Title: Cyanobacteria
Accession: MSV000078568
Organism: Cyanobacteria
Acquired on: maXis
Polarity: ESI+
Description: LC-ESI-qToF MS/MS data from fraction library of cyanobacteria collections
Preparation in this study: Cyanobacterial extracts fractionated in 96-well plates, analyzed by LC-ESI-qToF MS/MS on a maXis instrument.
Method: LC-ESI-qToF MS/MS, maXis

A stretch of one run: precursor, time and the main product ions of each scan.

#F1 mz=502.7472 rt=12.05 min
502.740 100
500.764 10
500.601 7
452.537 7
438.440 7
437.449 20
437.216 7
399.055 7
365.198 7
334.274 7
321.024 7
311.351 9
233.099 7
227.062 11

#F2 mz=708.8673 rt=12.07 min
706.746 9
665.784 7
664.776 30
663.775 67
608.690 13
607.684 26
553.603 9
552.599 20
551.596 61
497.511 9
496.510 51
495.504 100
440.420 14
439.416 17

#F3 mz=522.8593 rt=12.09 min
520.079 9
481.803 9
481.746 33
480.874 9
480.743 100
474.394 11
457.550 9
454.554 9
352.028 9
243.293 13
224.178 8
219.020 11
184.978 16
133.147 9

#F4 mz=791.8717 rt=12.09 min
732.813 13
731.809 15
727.822 13
595.563 17
594.564 39
593.556 100
534.512 24
533.508 57
519.160 15
516.140 15
463.997 12
463.498 13
272.301 13
227.057 27

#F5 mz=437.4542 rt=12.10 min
435.502 69
435.433 45
434.524 44
434.490 100
371.335 48
321.011 37
301.324 48
301.124 37
279.298 43
261.221 44
249.258 37
184.980 39
173.219 37
163.116 51

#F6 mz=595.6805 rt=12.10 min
593.769 100
592.771 77
550.457 71
527.197 70
492.779 67
363.094 90
343.389 60
323.237 59
315.337 98
271.297 61
253.000 61
227.060 88
159.037 61
137.161 59

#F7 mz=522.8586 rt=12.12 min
520.553 8
519.620 7
519.519 8
508.344 7
489.096 7
481.748 14
480.804 7
480.742 100
457.529 6
456.502 7
455.524 7
392.333 8
337.313 6
321.020 8

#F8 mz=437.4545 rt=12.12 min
435.503 70
434.490 48
422.831 55
371.344 70
367.316 47
302.330 51
301.314 100
301.110 48
266.091 49
195.182 47
184.971 52
149.089 48
133.048 68
109.149 48

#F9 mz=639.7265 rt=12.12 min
637.757 67
637.686 57
636.630 70
591.601 60
582.065 67
573.583 60
540.710 100
470.143 60
415.509 62
414.491 66
227.056 63
199.183 59
130.046 61
122.157 55

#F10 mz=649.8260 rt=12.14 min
649.822 100
647.715 7
646.799 7
589.764 6
547.679 5
447.110 5
431.126 8
407.478 13
394.465 6
380.107 6
295.301 6
227.062 6
159.037 6
138.096 5

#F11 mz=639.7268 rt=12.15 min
639.724 100
637.793 20
637.735 9
637.673 9
636.763 11
636.645 11
573.766 7
564.596 7
529.519 7
414.506 8
227.063 10
159.042 7
139.143 8
121.123 7

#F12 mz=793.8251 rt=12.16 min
793.824 7
727.839 10
540.500 7
539.509 17
538.504 22
537.499 100
517.514 7
516.509 23
515.504 56
509.500 7
488.499 7
487.498 7
227.068 10
136.179 14

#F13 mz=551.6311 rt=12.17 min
551.634 100
549.854 7
549.764 10
549.049 6
499.512 7
481.502 7
464.759 6
402.152 8
227.064 8
218.177 7
191.811 6
173.165 6
147.077 6
113.114 6

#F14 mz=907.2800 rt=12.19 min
905.027 45
904.027 45
771.238 22
703.220 17
635.202 19
626.577 17
606.597 11
521.522 14
520.495 17
437.174 11
431.132 21
363.110 25
295.089 15
227.066 100

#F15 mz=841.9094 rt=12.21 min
841.914 100
771.878 5
703.215 4
635.191 6
595.582 7
594.577 17
593.573 60
592.566 24
567.177 13
534.526 4
533.522 21
431.131 14
227.066 11
159.042 5

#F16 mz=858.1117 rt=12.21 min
858.116 100
841.093 7
743.950 8
713.926 9
686.883 7
643.809 13
589.728 7
571.759 10
539.515 17
441.520 15
375.439 9
251.246 7
227.065 13
159.041 7

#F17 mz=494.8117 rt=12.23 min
494.808 100
492.742 2
492.659 2
464.000 1
463.490 1
456.543 1
455.358 1
363.139 1
363.101 4
330.844 1
295.085 1
290.806 1
227.063 16
159.044 2

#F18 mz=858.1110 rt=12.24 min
858.105 100
856.083 15
840.074 9
700.903 9
671.826 10
644.817 15
643.802 15
573.692 14
558.047 9
539.510 11
449.512 10
434.478 11
363.096 10
227.063 22

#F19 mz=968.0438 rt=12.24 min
968.034 100
965.059 5
904.014 6
691.593 4
690.607 28
689.601 63
688.592 38
631.557 5
630.554 20
629.556 23
389.259 4
266.098 4
227.063 7
159.043 5

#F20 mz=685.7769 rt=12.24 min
685.773 69
683.959 9
683.853 20
683.766 100
669.543 8
598.620 8
429.307 8
331.336 8
315.359 7
280.334 8
269.312 7
266.089 13
257.231 12
183.189 7

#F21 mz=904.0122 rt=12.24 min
904.008 100
901.986 38
901.185 15
901.059 16
900.968 22
839.240 15
771.227 23
635.186 32
593.569 30
520.499 14
499.139 14
487.534 14
363.106 24
227.061 60

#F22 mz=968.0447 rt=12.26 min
964.011 5
703.213 6
691.596 8
690.596 52
689.591 100
688.583 44
631.541 6
630.547 16
629.542 46
568.533 5
567.527 5
363.098 7
272.322 5
227.058 10

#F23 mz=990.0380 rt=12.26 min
858.109 17
712.581 30
711.589 37
680.548 24
679.542 13
666.567 12
637.535 17
636.535 43
635.534 100
557.746 13
431.122 14
295.080 13
266.088 14
227.058 16

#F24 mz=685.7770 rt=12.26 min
683.761 100
683.571 8
635.175 10
602.714 7
520.831 6
495.513 7
309.683 6
305.352 8
301.318 7
265.274 6
234.195 6
227.066 7
213.207 6
159.163 8

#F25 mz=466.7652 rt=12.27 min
464.748 41
464.534 78
463.996 33
463.521 71
399.442 34
331.375 34
331.320 34
266.089 84
227.059 34
198.066 46
183.156 34
171.221 34
130.048 100
116.110 44

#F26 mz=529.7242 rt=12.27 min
527.676 25
527.625 21
527.543 34
527.086 31
526.604 22
526.545 34
508.529 25
488.718 41
397.257 23
363.099 22
295.077 27
251.281 100
227.062 38
159.040 25

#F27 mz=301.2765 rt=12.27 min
299.314 67
299.247 70
297.344 53
283.320 55
235.131 59
233.088 77
172.199 64
163.079 79
128.080 100

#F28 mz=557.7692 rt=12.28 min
555.142 8
554.644 8
513.742 10
471.408 8
353.068 9
291.331 9
281.332 14
280.330 14
279.324 100
266.090 10
227.056 14
172.199 8
149.094 8
138.163 8

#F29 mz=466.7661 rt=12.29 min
464.531 68
464.490 48
463.995 100
401.141 42
399.395 61
383.358 47
266.084 40
260.039 45
227.060 96
172.202 53
159.040 46
156.149 45
149.096 59
130.047 39

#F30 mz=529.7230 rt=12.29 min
528.050 33
527.669 32
527.589 27
527.540 37
440.472 29
396.404 23
393.406 51
363.095 32
255.174 24
252.292 42
251.280 100
227.056 41
175.948 24
130.044 24

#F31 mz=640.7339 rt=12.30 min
638.988 76
625.799 70
597.579 76
582.713 100
459.519 82
437.399 82
423.064 70
369.153 84
351.106 75
244.057 70
199.220 78
159.035 87
155.144 72
116.114 76

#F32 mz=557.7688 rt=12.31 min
555.785 14
555.135 10
554.820 12
554.641 10
431.117 39
419.128 12
402.127 12
363.099 12
295.081 14
280.329 23
279.325 100
227.059 17
159.035 13
121.906 10

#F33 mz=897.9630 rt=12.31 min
895.119 38
893.985 39
867.932 45
837.891 61
624.588 40
623.584 55
622.574 82
593.560 100
575.560 37
563.533 79
533.506 73
520.483 42
460.443 37
227.062 50

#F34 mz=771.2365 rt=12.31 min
703.730 16
701.736 15
636.172 14
635.175 37
567.163 24
500.143 17
499.138 59
431.120 52
363.099 38
337.420 14
301.114 20
227.060 100
163.025 14
159.039 22

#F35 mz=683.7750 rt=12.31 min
679.810 50
663.768 56
629.820 41
625.722 54
615.797 55
613.625 100
399.418 38
382.464 41
356.253 37
286.957 38
273.107 40
266.085 68
245.225 37
227.061 59

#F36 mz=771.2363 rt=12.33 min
635.181 8
567.166 8
501.150 19
499.143 24
433.127 10
431.121 26
365.336 8
363.099 23
353.074 7
344.164 7
323.115 7
227.061 100
159.039 28
108.135 8

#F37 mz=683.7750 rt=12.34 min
681.844 69
681.796 59
681.752 41
680.815 38
614.171 38
613.632 38
598.631 35
551.696 34
448.132 38
272.334 34
262.248 35
244.100 38
244.060 38
227.061 100

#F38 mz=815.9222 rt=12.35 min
814.063 61
813.959 100
813.850 35
789.895 25
741.853 29
645.833 24
537.531 27
536.527 30
535.527 86
534.519 45
403.472 25
401.400 24
227.063 41
135.172 28

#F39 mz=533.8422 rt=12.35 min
533.842 100
531.720 7
531.618 14
531.498 4
530.727 4
529.725 4
529.580 4
526.550 4
431.132 5
402.142 4
363.105 7
266.096 8
260.045 5
227.066 12

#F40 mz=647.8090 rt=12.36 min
647.808 100
645.792 25
645.696 17
644.814 9
586.804 9
448.127 11
425.422 10
381.274 8
380.109 9
233.233 8
227.067 11
204.222 10
159.043 15
122.164 8

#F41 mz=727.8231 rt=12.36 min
727.825 100
726.049 12
724.995 8
693.776 8
686.776 21
685.777 54
591.785 11
500.539 7
474.527 9
467.070 7
282.928 9
252.998 12
243.262 8
227.064 8

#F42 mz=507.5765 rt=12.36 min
507.582 100
505.748 9
505.568 16
498.533 12
441.522 11
441.432 9
438.449 15
437.458 9
369.151 8
309.207 10
266.105 11
243.243 10
241.224 10
122.153 9

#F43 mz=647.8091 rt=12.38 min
647.816 100
645.824 15
645.802 12
645.715 7
644.889 7
644.687 5
609.818 5
516.156 6
448.138 5
431.138 5
379.097 5
363.113 4
227.065 10
159.044 6

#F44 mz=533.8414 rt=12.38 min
533.849 100
531.707 8
519.405 6
496.593 6
491.577 12
472.038 6
328.047 6
318.955 6
305.985 7
286.322 6
266.095 12
248.256 7
227.067 31
159.044 6

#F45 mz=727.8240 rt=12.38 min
727.828 100
725.986 12
725.817 15
686.788 20
685.784 62
591.805 17
431.131 9
413.469 10
358.394 10
269.294 9
257.203 10
246.287 9
227.064 36
130.056 10

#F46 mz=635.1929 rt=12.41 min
632.807 19
631.811 56
618.750 20
617.741 18
569.600 24
561.574 34
479.468 18
431.129 73
363.109 79
295.086 20
227.066 100
226.994 18
159.044 39
134.134 19

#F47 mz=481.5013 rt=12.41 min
481.505 100
479.772 8
479.470 7
464.759 14
442.525 6
441.520 22
440.541 7
385.392 7
347.356 6
331.008 6
228.201 5
159.045 6
156.172 6
130.053 5

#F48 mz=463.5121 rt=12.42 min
394.426 22
393.406 49
393.312 22
349.423 22
327.037 22
325.362 22
275.300 20
262.044 23
243.043 22
228.069 22
227.065 100
195.216 27
149.094 23
135.154 23

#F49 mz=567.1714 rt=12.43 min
565.641 30
565.484 16
564.583 33
528.134 14
510.808 17
497.523 14
431.133 24
364.111 28
363.105 100
319.139 15
295.088 29
227.063 96
162.123 13
159.043 79

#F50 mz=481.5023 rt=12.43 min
481.499 100
464.659 5
442.509 5
441.517 22
414.464 6
359.385 5
343.389 5
331.262 5
317.017 6
276.292 9
261.259 5
225.194 5
209.143 5
175.024 5

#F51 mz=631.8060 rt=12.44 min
631.804 100
629.790 42
629.660 12
599.696 9
561.596 16
560.705 9
499.146 9
431.124 30
375.436 14
363.107 46
319.376 14
227.064 71
181.223 9
159.043 38

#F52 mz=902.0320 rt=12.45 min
902.031 100
832.085 14
771.230 13
625.599 30
624.598 44
623.593 87
622.588 53
593.571 21
565.547 12
563.544 42
562.518 13
499.157 15
295.085 12
227.062 54

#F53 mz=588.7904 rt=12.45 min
588.791 100
586.834 9
585.854 10
585.744 13
545.642 13
525.543 11
486.061 9
481.506 8
359.365 10
355.070 10
295.096 10
279.334 46
209.050 9
161.093 9

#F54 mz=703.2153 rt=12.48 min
655.873 10
633.749 8
567.164 23
499.150 38
431.126 100
403.145 9
363.106 16
359.324 9
295.087 10
253.008 8
228.063 13
227.064 99
173.170 10
159.042 42

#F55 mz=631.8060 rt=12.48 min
631.804 60
629.791 25
628.410 10
609.359 11
599.676 13
527.668 10
499.152 16
457.539 23
431.125 81
363.102 81
319.381 11
227.063 100
160.044 13
159.043 46

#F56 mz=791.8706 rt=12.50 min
791.863 100
731.810 12
666.796 12
594.570 22
593.568 52
547.543 10
535.521 13
534.518 14
533.513 39
515.141 10
371.158 10
227.063 36
159.039 15
134.157 10
